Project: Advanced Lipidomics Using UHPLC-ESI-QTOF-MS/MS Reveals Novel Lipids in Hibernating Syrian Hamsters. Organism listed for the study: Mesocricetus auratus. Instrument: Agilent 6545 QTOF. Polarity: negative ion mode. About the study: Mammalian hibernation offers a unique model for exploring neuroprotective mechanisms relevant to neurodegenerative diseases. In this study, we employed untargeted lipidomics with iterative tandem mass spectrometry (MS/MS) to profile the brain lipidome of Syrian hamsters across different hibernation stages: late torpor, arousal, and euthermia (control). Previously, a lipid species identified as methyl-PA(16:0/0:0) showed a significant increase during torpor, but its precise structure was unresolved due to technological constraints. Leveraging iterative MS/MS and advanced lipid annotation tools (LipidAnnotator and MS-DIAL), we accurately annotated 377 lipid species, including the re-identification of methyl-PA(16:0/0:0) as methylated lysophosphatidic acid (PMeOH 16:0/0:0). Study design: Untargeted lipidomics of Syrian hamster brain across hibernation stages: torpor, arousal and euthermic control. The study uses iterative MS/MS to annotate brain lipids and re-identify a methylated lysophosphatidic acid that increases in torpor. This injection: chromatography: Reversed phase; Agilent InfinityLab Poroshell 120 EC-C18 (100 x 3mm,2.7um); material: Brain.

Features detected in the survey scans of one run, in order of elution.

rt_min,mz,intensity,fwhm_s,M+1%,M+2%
4.03,553.373,5.3e2,9,-,-
4.04,373.295,3.0e3,5,-,-
4.04,872.527,5.3e2,47,-,-
4.04,933.532,5.1e2,21,86,-
4.06,384.318,5.4e2,35,-,-
4.06,848.523,5.0e2,33,-,-
4.06,157.087,4.9e2,12,-,-
4.06,89.024,4.3e2,16,-,-
4.08,112.986,2.8e3,44,-,-
4.08,394.330,6.1e2,44,-,-
4.08,124.966,5.3e2,25,-,-
4.09,391.283,3.5e3,5,33,-
4.09,369.301,1.5e3,11,33,-
4.09,491.357,1.5e3,4,-,-
4.09,717.570,1.4e3,5,66,-
4.09,473.286,1.3e3,5,-,-
4.09,545.369,1.3e3,7,-,-
4.09,729.588,1.1e3,5,-,-
4.09,715.573,1.1e3,5,56,-
4.09,555.287,7.6e2,4,-,-
4.09,145.050,5.5e2,18,-,-
4.11,412.343,2.7e3,5,-,-
4.11,117.019,4.6e2,8,-,-
4.11,571.384,4.5e2,6,-,-
4.13,509.347,2.0e3,5,27,-
4.13,508.342,1.7e3,4,-,-
4.13,517.299,8.0e2,20,-,-
4.13,176.949,4.6e2,40,-,-
4.13,182.970,4.5e2,18,-,-
4.13,932.581,4.4e2,25,-,-
4.14,851.582,5.8e2,21,-,-
4.16,844.497,1.4e3,6,-,-
4.16,359.295,9.9e2,5,-,-
4.16,79.965,4.3e2,24,-,-
4.18,667.587,1.5e3,4,-,-
4.19,495.367,3.4e3,7,-,-
4.19,534.356,3.3e3,5,35,-
4.19,423.309,2.4e3,5,-,-
4.19,425.305,1.8e3,5,-,-
4.19,405.298,1.6e3,4,-,-
4.19,616.360,6.3e2,4,-,-
4.19,355.285,5.2e2,16,-,-
4.21,395.313,1.3e3,36,33,-
4.21,848.563,8.7e2,6,48,-
4.21,983.018,8.7e2,11,-,-
4.21,451.326,8.1e2,9,-,-
4.21,559.382,7.2e2,5,-,-
4.24,415.317,2.2e3,5,24,-
4.24,355.321,1.9e3,6,36,-
4.24,503.357,6.0e2,5,-,-
4.24,199.170,5.2e2,12,-,-
4.26,468.281,2.2e3,18,-,-
4.26,521.274,1.4e3,5,21,-
4.26,501.343,9.8e2,5,-,-
4.26,441.321,5.7e2,8,-,-
4.26,185.154,5.2e2,133,-,-
4.26,382.335,4.9e2,7,-,-
4.28,547.384,5.7e2,8,-,-
4.28,411.287,5.3e2,22,-,-
4.29,515.358,3.6e3,8,34,-
4.29,469.305,2.6e3,20,35,-
4.29,381.336,1.1e3,10,-,-
4.29,366.270,4.9e2,8,-,-
4.30,477.289,1.2e3,8,40,-
4.30,675.459,1.2e3,4,-,-
4.30,826.488,1.0e3,12,-,-
4.30,439.271,9.6e2,6,-,-
4.30,523.338,9.1e2,7,-,-
4.30,123.968,8.4e2,15,-,-
4.30,691.455,8.0e2,8,-,-
4.30,715.608,6.5e2,4,-,-
4.30,487.268,6.2e2,4,-,-
4.30,650.500,6.2e2,12,-,-
4.30,78.919,5.6e2,12,-,-
4.30,461.271,4.6e2,4,-,-
4.30,357.301,4.5e2,7,-,-
4.32,85.008,3.7e3,12,-,-
4.32,402.306,3.5e3,5,-,-
4.32,419.263,3.5e3,7,37,-
4.32,297.152,3.2e3,10,19,-
4.32,642.575,3.2e3,7,24,-
4.32,830.518,2.5e3,10,43,-
4.32,450.305,2.3e3,6,-,-
4.32,722.598,2.1e3,4,-,-
4.32,265.147,1.9e3,11,-,-
4.32,422.313,1.8e3,5,-,-
4.32,846.515,1.7e3,5,-,-
4.32,743.602,1.6e3,4,63,-
4.32,763.607,1.5e3,5,63,-
4.32,812.508,1.5e3,21,53,-
4.32,854.518,1.4e3,12,49,-
4.32,828.504,1.4e3,8,-,-
4.32,785.495,1.3e3,13,-,-
4.32,801.491,1.2e3,7,-,-
4.32,846.543,1.1e3,8,-,-
4.32,479.370,1.1e3,6,-,-
4.32,309.173,1.1e3,12,-,-
4.32,457.227,9.3e2,5,-,-
4.32,787.506,8.9e2,15,-,-
4.32,856.531,8.4e2,14,-,-
4.32,816.532,8.2e2,28,-,-
4.32,788.510,7.9e2,12,-,-
4.32,282.956,7.4e2,10,-,-
4.32,870.513,7.4e2,7,-,-
4.32,182.970,7.2e2,7,-,-
4.32,840.532,7.0e2,14,-,-
4.32,836.509,6.8e2,15,-,-
4.32,44.998,6.7e2,4,-,-
4.32,932.582,6.5e2,15,51,-
4.32,485.307,6.3e2,6,-,-
4.32,804.508,6.3e2,9,-,-
4.32,774.525,6.2e2,20,-,-
4.32,124.966,6.0e2,13,-,-
4.32,761.493,5.9e2,5,77,-
4.32,771.503,5.8e2,54,-,-
4.32,675.021,5.8e2,43,-,-
4.32,842.517,5.4e2,14,-,-
4.32,183.004,5.3e2,20,-,-
4.32,775.526,5.3e2,4,-,-
4.32,933.533,5.3e2,8,84,-
4.32,842.552,5.1e2,9,-,-
4.32,874.539,5.0e2,9,-,-
4.32,797.510,4.9e2,33,-,-
4.32,758.469,4.7e2,13,-,-
4.32,950.531,4.5e2,6,-,-
4.34,116.928,1.5e3,20,-,-
4.34,810.494,1.1e3,12,53,-
4.34,558.302,8.7e2,5,-,-
4.34,449.309,7.8e2,5,-,-
4.34,858.545,7.7e2,10,-,-
4.34,772.513,7.1e2,13,-,-
4.34,80.917,6.8e2,18,-,-
4.34,767.484,6.7e2,11,-,-
4.34,96.960,6.3e2,12,-,-
4.34,445.315,6.2e2,4,-,-
4.34,798.517,6.0e2,10,-,-
4.34,868.528,6.0e2,19,-,-
4.34,758.532,5.7e2,7,-,-
4.34,427.018,5.7e2,9,-,-
4.34,783.516,4.9e2,4,-,-
4.34,821.511,4.8e2,16,79,-
4.34,491.337,4.7e2,8,-,-
4.34,877.545,4.7e2,16,-,-
4.34,337.204,4.7e2,15,-,-
4.34,529.272,4.6e2,10,-,-
4.35,319.231,3.4e3,11,20,-
4.35,437.274,3.0e3,7,27,-
4.35,779.505,1.4e3,10,68,-
4.35,803.499,7.2e2,19,-,-
4.35,737.488,7.0e2,9,-,-
4.35,613.387,6.8e2,6,-,-
4.35,783.480,6.4e2,10,-,-
4.35,777.491,5.4e2,21,-,-
4.35,806.512,5.3e2,7,-,-
4.35,535.354,5.2e2,6,-,-
4.35,673.446,5.0e2,6,-,-
4.35,852.503,4.9e2,10,-,-
4.35,353.210,4.6e2,8,-,-
4.37,529.350,2.2e3,5,32,-
4.37,701.475,1.9e3,10,46,-
4.37,528.352,1.3e3,4,-,-
4.37,1024.041,1.2e3,13,-,-
4.37,313.166,5.6e2,12,-,-
4.37,733.467,5.4e2,8,-,-
4.37,744.486,5.3e2,43,-,-
4.37,841.536,5.3e2,13,-,-
4.37,844.526,5.3e2,9,-,-
4.37,345.015,5.1e2,24,-,-
4.37,888.557,4.6e2,32,-,-
4.37,172.830,4.3e2,8,-,-
4.37,646.478,4.3e2,9,-,-
4.38,513.353,1.7e3,4,-,-
4.38,635.416,1.3e3,7,38,-
4.38,512.354,1.3e3,4,-,-
4.38,638.390,1.2e3,4,33,-
4.38,575.395,1.2e3,7,-,-
4.38,715.455,1.1e3,9,55,-
4.38,590.478,1.1e3,6,-,-
4.38,655.588,8.6e2,4,-,-
4.38,799.515,8.5e2,7,-,-
4.38,653.474,7.5e2,8,-,-
4.38,626.499,6.8e2,5,-,-
4.38,610.505,6.6e2,8,-,-
4.38,461.362,6.4e2,9,-,-
4.38,487.255,5.7e2,26,-,-
4.38,170.832,5.5e2,31,-,-
4.38,294.180,5.1e2,38,-,-
4.38,731.483,5.0e2,5,-,-
4.38,645.471,4.6e2,4,-,-
4.38,139.007,4.6e2,17,-,-
4.40,507.354,1.4e3,85,-,-
4.40,802.495,1.2e3,17,-,-
4.40,383.316,1.0e3,40,-,-
4.40,523.363,9.0e2,9,-,-
4.40,421.297,8.7e2,10,-,-
4.40,916.582,8.5e2,9,55,-
4.40,908.577,6.1e2,9,-,-
4.40,784.494,6.1e2,8,-,-
4.40,733.497,5.3e2,6,-,-
4.40,760.481,5.0e2,10,-,-
4.40,541.373,5.0e2,6,-,-
4.40,934.592,4.4e2,17,-,-
4.40,782.471,4.3e2,18,-,-
4.41,786.515,1.5e3,10,-,-
4.41,481.323,1.3e3,93,34,-
4.41,403.264,7.4e2,62,-,-
4.41,809.515,7.0e2,13,-,-
4.41,102.932,6.3e2,38,-,-
4.41,253.217,5.9e2,49,-,-
4.41,689.485,5.8e2,4,-,-
4.41,242.175,5.7e2,56,-,-
4.43,293.177,2.1e3,19,-,-
4.43,278.187,1.9e3,12,-,-
4.43,509.347,1.6e3,5,-,-
4.43,814.521,1.5e3,25,65,-
4.43,717.470,1.4e3,11,56,-
4.43,707.509,1.3e3,16,-,-
4.43,763.507,1.1e3,14,68,80
4.43,739.498,9.2e2,12,61,-
4.43,529.374,7.7e2,4,-,-
4.43,825.513,7.6e2,31,76,-
4.43,781.505,7.5e2,11,-,-
4.43,703.573,7.4e2,17,56,-
4.43,132.923,7.1e2,17,-,-
4.43,382.331,6.5e2,10,-,-
4.43,796.512,6.5e2,13,-,-
4.43,671.484,5.8e2,12,-,-
4.43,697.490,5.7e2,9,-,-
4.43,847.545,5.6e2,9,-,-
4.43,805.508,5.3e2,13,-,-
4.43,767.528,4.9e2,38,-,-
4.43,727.486,4.7e2,14,-,-
4.43,837.510,4.5e2,17,-,-
4.43,817.532,4.4e2,9,-,-
4.45,407.281,3.2e3,78,34,-
4.45,99.925,2.0e3,70,-,-
4.45,101.933,1.6e3,37,-,-
4.45,775.476,1.0e3,13,-,-
4.45,381.315,1.0e3,4,-,-
4.45,983.018,9.5e2,14,-,-
4.45,721.489,9.1e2,12,44,-
4.45,838.522,8.9e2,20,67,-
4.45,765.473,8.6e2,13,-,-
4.45,98.939,7.7e2,6,-,-
4.45,715.492,7.4e2,5,-,-
4.45,508.356,7.0e2,47,-,-
4.45,759.479,7.0e2,13,-,-
4.45,761.491,7.0e2,5,-,-
4.45,723.504,6.6e2,14,60,-
4.45,864.558,6.1e2,31,-,-
4.45,405.286,6.0e2,77,-,-
4.45,725.519,5.9e2,17,-,-
4.45,742.473,5.4e2,57,-,-
4.45,126.058,5.2e2,31,-,-
4.45,872.644,5.2e2,9,-,-
4.45,134.894,4.4e2,9,-,-
4.46,689.556,7.8e2,15,-,-
4.46,789.521,5.5e2,16,-,-
4.46,355.285,5.1e2,16,-,-
4.46,521.379,4.7e2,6,-,-
4.48,445.317,2.0e3,4,-,-
4.48,543.390,1.9e3,7,35,-
4.48,395.313,1.7e3,146,-,-
4.48,446.318,1.1e3,4,-,-
4.48,199.169,4.5e2,19,-,-
4.50,822.547,1.4e3,9,-,-
4.50,455.278,7.1e2,93,-,-
4.50,824.509,5.9e2,28,-,-
4.50,381.246,5.7e2,12,-,-
4.50,182.970,4.5e2,6,-,-
4.50,904.553,4.3e2,16,-,-
4.51,800.541,6.8e2,14,-,-
4.51,187.097,6.6e2,23,-,-
4.51,522.277,6.4e2,12,-,-
4.51,699.460,5.8e2,21,-,-
4.53,708.512,6.7e2,15,-,-
4.53,178.944,4.5e2,13,-,-
4.55,865.560,5.1e2,21,-,-
4.55,145.050,4.6e2,39,-,-
4.57,806.553,1.7e3,6,39,-
4.57,369.337,1.5e3,7,-,-
4.57,691.554,8.4e2,18,-,-
4.57,469.353,7.1e2,8,-,-
4.57,823.549,4.9e2,14,-,-
4.57,109.012,4.9e2,25,-,-
4.58,543.384,2.9e3,5,-,-
4.58,818.517,9.6e2,15,55,-
4.58,792.506,9.5e2,10,-,-
4.60,703.490,3.1e3,6,-,-
4.60,397.331,2.1e3,36,-,-
4.60,606.378,1.2e3,4,-,-
4.62,776.506,5.7e2,19,-,-
4.62,518.298,5.6e2,28,-,-
4.62,516.302,5.6e2,28,-,-
4.64,798.526,8.8e2,15,-,-
4.64,804.535,8.6e2,12,-,-
4.64,1006.008,5.1e2,27,-,-
4.64,79.965,5.0e2,29,-,-
4.65,569.399,7.3e2,4,-,-
4.67,729.506,2.3e3,5,43,20
4.67,802.520,1.5e3,15,54,-
4.67,741.470,8.4e2,29,-,-
4.67,846.546,8.3e2,7,-,-
4.67,811.514,4.4e2,11,-,-
4.69,571.436,1.0e3,8,45,-
4.69,398.334,6.4e2,44,-,-
4.71,475.342,3.0e3,5,-,-
4.71,397.311,2.1e3,8,-,-
4.71,581.404,2.1e3,6,61,-
4.71,521.274,1.8e3,100,-,-
4.71,717.506,1.3e3,5,35,-
4.71,848.564,1.2e3,10,34,-
4.71,770.503,9.9e2,53,-,-
4.71,800.542,7.0e2,5,-,-
4.71,120.039,5.1e2,20,-,-
4.72,784.485,1.3e3,21,-,-
4.72,786.501,1.0e3,23,-,-
4.72,807.506,7.5e2,21,-,-
4.72,143.991,5.4e2,70,-,-
4.72,757.465,5.3e2,43,-,-
4.72,591.389,5.3e2,18,-,-
4.72,213.186,4.8e2,20,-,-
4.72,167.976,4.8e2,26,-,-
4.74,479.373,2.4e3,5,36,-
4.74,917.538,1.1e3,4,-,-
4.74,146.967,5.1e2,29,-,-
4.74,412.351,4.5e2,57,-,-
4.76,719.486,3.6e3,12,46,-
4.76,414.358,1.6e3,5,-,-
4.76,745.500,1.2e3,13,-,-
4.76,517.298,7.9e2,32,-,-
4.76,802.493,5.8e2,6,-,-
4.78,901.543,1.3e3,3,42,-
4.78,743.482,6.5e2,45,-,-
4.78,789.499,5.0e2,10,-,-
4.80,520.282,5.4e2,83,-,-
4.80,182.970,4.4e2,18,-,-
4.80,806.541,4.4e2,8,-,-
4.81,768.489,1.4e3,23,-,-
4.83,440.376,1.3e3,5,-,-
4.83,791.510,8.8e2,27,58,-
4.83,750.483,8.8e2,4,42,-
4.83,726.479,4.7e2,33,-,-
4.83,725.476,4.7e2,32,-,-
4.83,1252.066,4.5e2,4,-,-
4.85,729.506,2.5e3,7,48,-
4.85,936.607,1.3e3,8,62,-
4.85,746.503,8.6e2,14,-,-
4.85,1230.081,6.6e2,4,87,-
4.85,132.923,5.4e2,22,-,-
4.85,287.993,5.0e2,27,-,-
4.85,1209.074,4.5e2,4,-,-
4.87,701.475,2.0e3,7,43,-
4.87,733.502,1.4e3,11,55,-
4.87,427.343,8.6e2,4,-,-
4.87,419.312,7.1e2,4,-,-
4.87,866.517,5.0e2,20,62,-
4.87,549.379,4.5e2,10,-,-
4.87,803.506,4.3e2,8,-,-
4.88,717.506,1.8e3,6,53,-
4.88,793.520,6.2e2,30,-,-
4.88,142.020,5.5e2,41,-,-
4.88,169.087,4.4e2,7,-,-
4.88,199.098,4.3e2,13,-,-
4.90,157.122,4.6e2,15,-,-
4.92,383.352,2.7e3,12,-,-
4.92,916.472,6.6e2,9,78,-
4.93,916.589,2.0e3,6,54,-
4.93,479.373,1.3e3,5,-,-
4.93,998.591,9.5e2,5,62,-
4.93,875.463,6.3e2,7,-,-
4.93,957.469,6.0e2,8,-,-
4.93,1080.592,5.0e2,7,-,-
4.95,727.489,9.6e2,10,-,-
4.95,172.998,8.1e2,16,-,-
4.95,784.548,7.7e2,5,-,-
4.97,1084.031,2.3e3,6,140,-
4.97,1095.022,1.6e3,5,115,-
4.97,715.492,1.0e3,8,54,-
4.97,1136.023,9.5e2,5,112,-
4.97,744.524,6.1e2,6,-,-
4.97,751.534,5.7e2,55,58,-
4.97,794.501,5.7e2,26,-,-
4.97,1177.526,5.1e2,4,97,-
4.99,743.520,7.7e2,8,-,-
4.99,299.258,5.1e2,56,-,-
5.00,471.368,2.2e3,6,47,-
5.00,728.492,6.3e2,9,-,-
5.00,384.356,6.0e2,11,-,-
5.00,850.521,5.7e2,21,-,-
5.00,763.501,5.6e2,13,72,-
5.00,411.278,5.4e2,33,-,-
5.00,861.602,5.4e2,10,-,-
5.00,127.076,5.2e2,61,-,-
5.02,679.527,8.1e2,6,-,-
5.02,482.298,6.9e2,69,-,-
5.02,755.503,4.7e2,9,-,-
5.02,777.515,4.5e2,7,-,-
5.02,154.947,4.4e2,30,-,-
5.04,641.510,3.7e3,8,40,13
